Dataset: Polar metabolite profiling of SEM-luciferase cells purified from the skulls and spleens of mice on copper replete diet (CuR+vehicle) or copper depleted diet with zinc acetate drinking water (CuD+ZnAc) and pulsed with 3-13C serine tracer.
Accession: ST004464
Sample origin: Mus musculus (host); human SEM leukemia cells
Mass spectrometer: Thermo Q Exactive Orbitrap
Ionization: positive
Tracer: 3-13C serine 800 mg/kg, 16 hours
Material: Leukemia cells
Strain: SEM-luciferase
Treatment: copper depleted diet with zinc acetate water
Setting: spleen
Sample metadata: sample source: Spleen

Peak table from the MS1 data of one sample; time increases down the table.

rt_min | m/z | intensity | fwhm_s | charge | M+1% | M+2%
7.26 | 300.065 | 3.2e5 | 24 | - | - | -
7.26 | 309.029 | 2.2e5 | 58 | - | - | -
7.26 | 114.110 | 1.9e5 | 83 | - | - | -
7.26 | 222.109 | 1.5e5 | 66 | - | - | -
7.28 | 367.075 | 5.9e5 | 61 | - | - | -
7.28 | 153.090 | 3.8e5 | 18 | - | - | -
7.28 | 370.313 | 1.5e5 | 65 | - | - | -
7.28 | 188.127 | 1.2e5 | 31 | - | - | -
7.30 | 262.121 | 4.8e5 | 14 | - | - | -
7.30 | 117.113 | 4.2e5 | 14 | - | - | -
7.30 | 148.096 | 2.5e5 | 66 | - | - | -
7.30 | 245.995 | 2.3e5 | 15 | - | - | -
7.32 | 249.102 | 5.3e5 | 38 | - | - | -
7.32 | 220.079 | 4.3e5 | 20 | - | - | -
7.32 | 189.984 | 2.8e5 | 12 | - | - | -
7.32 | 216.084 | 1.9e5 | 18 | - | - | -
7.32 | 237.191 | 1.6e5 | 81 | - | - | -
7.32 | 204.121 | 1.5e5 | 13 | - | - | -
7.34 | 168.068 | 5.3e5 | 28 | - | - | -
7.34 | 242.059 | 2.9e5 | 12 | - | - | -
7.34 | 401.047 | 2.3e5 | 14 | - | - | -
7.34 | 208.168 | 1.8e5 | 85 | - | - | -
7.34 | 343.279 | 1.8e5 | 82 | - | - | -
7.34 | 160.180 | 1.7e5 | 80 | - | - | -
7.34 | 180.101 | 1.7e5 | 80 | - | - | -
7.36 | 396.373 | 4.9e5 | 15 | 1 | 26 | -
7.36 | 239.135 | 4.5e5 | 43 | - | - | -
7.36 | 166.070 | 4.3e5 | 39 | - | - | -
7.36 | 230.002 | 4.0e5 | 16 | - | - | -
7.36 | 250.045 | 3.8e5 | 12 | - | - | -
7.36 | 387.071 | 3.6e5 | 17 | - | - | -
7.36 | 713.995 | 3.4e5 | 23 | - | - | -
7.36 | 203.102 | 2.3e5 | 8 | - | - | -
7.36 | 346.983 | 2.3e5 | 18 | - | - | -
7.36 | 183.995 | 2.2e5 | 16 | - | - | -
7.36 | 289.993 | 2.2e5 | 15 | - | - | -
7.36 | 168.157 | 2.0e5 | 130 | - | - | -
7.36 | 327.066 | 1.8e5 | 14 | - | - | -
7.36 | 269.203 | 1.8e5 | 29 | - | - | -
7.36 | 87.091 | 1.8e5 | 54 | - | - | -
7.36 | 219.992 | 1.8e5 | 23 | - | - | -
7.36 | 146.081 | 1.7e5 | 30 | - | - | -
7.36 | 286.052 | 1.6e5 | 9 | - | - | -
7.36 | 150.127 | 1.6e5 | 50 | - | - | -
7.36 | 138.076 | 1.5e5 | 6 | - | - | -
7.38 | 225.069 | 5.8e5 | 20 | - | - | -
7.38 | 237.103 | 5.6e5 | 12 | - | - | -
7.38 | 248.011 | 3.8e5 | 11 | - | - | -
7.38 | 303.057 | 3.6e5 | 14 | - | - | -
7.38 | 405.078 | 3.3e5 | 14 | - | - | -
7.38 | 221.000 | 3.2e5 | 14 | - | - | -
7.38 | 277.093 | 3.2e5 | 16 | - | - | -
7.38 | 164.055 | 2.5e5 | 26 | - | - | -
7.38 | 119.085 | 2.3e5 | 212 | - | - | -
7.38 | 347.081 | 2.2e5 | 28 | - | - | -
7.38 | 144.157 | 1.7e5 | 83 | - | - | -
7.38 | 188.091 | 1.7e5 | 14 | - | - | -
7.38 | 142.086 | 1.7e5 | 25 | - | - | -
7.38 | 190.070 | 1.6e5 | 12 | - | - | -
7.38 | 762.562 | 1.4e5 | 29 | - | - | -
7.40 | 344.986 | 5.4e5 | 20 | - | - | -
7.40 | 276.186 | 5.1e5 | 39 | - | - | -
7.40 | 721.984 | 4.1e5 | 20 | - | - | -
7.40 | 340.993 | 4.1e5 | 9 | - | - | -
7.40 | 201.086 | 3.9e5 | 15 | - | - | -
7.40 | 227.052 | 3.0e5 | 23 | - | - | -
7.40 | 142.049 | 2.6e5 | 22 | - | - | -
7.40 | 254.102 | 2.3e5 | 77 | - | - | -
7.40 | 195.060 | 2.0e5 | 14 | - | - | -
7.40 | 503.982 | 1.7e5 | 18 | - | - | -
7.40 | 248.107 | 1.6e5 | 7 | - | - | -
7.40 | 129.065 | 1.5e5 | 20 | - | - | -
7.40 | 395.987 | 1.5e5 | 8 | - | - | -
7.40 | 501.985 | 1.5e5 | 10 | - | - | -
7.40 | 126.054 | 1.4e5 | 11 | - | - | -
7.40 | 124.039 | 1.4e5 | 30 | - | - | -
7.41 | 336.312 | 5.8e5 | 52 | - | - | -
7.41 | 200.164 | 4.0e5 | 122 | - | - | -
7.41 | 233.061 | 3.1e5 | 13 | - | - | -
7.41 | 144.029 | 3.1e5 | 28 | - | - | -
7.41 | 383.380 | 2.9e5 | 9 | - | - | -
7.41 | 171.039 | 2.4e5 | 20 | - | - | -
7.41 | 217.067 | 1.8e5 | 10 | - | - | -
7.41 | 267.188 | 1.8e5 | 26 | - | - | -
7.41 | 345.027 | 1.6e5 | 7 | - | - | -
7.41 | 172.023 | 1.6e5 | 8 | - | - | -
7.43 | 143.033 | 5.9e5 | 18 | - | - | -
7.43 | 250.982 | 4.3e5 | 17 | - | - | -
7.43 | 357.065 | 4.2e5 | 16 | - | - | -
7.43 | 208.043 | 4.0e5 | 26 | - | - | -
7.43 | 111.007 | 3.5e5 | 28 | - | - | -
7.43 | 286.103 | 3.4e5 | 13 | - | - | -
7.43 | 128.034 | 2.2e5 | 39 | - | - | -
7.43 | 307.031 | 2.1e5 | 11 | - | - | -
7.43 | 113.023 | 2.1e5 | 24 | - | - | -
7.43 | 167.033 | 2.0e5 | 23 | - | - | -
7.43 | 219.054 | 1.9e5 | 35 | - | - | -
7.43 | 282.269 | 1.7e5 | 24 | - | - | -
7.43 | 248.071 | 1.5e5 | 20 | - | - | -
7.45 | 162.075 | 2.0e5 | 33 | - | - | -
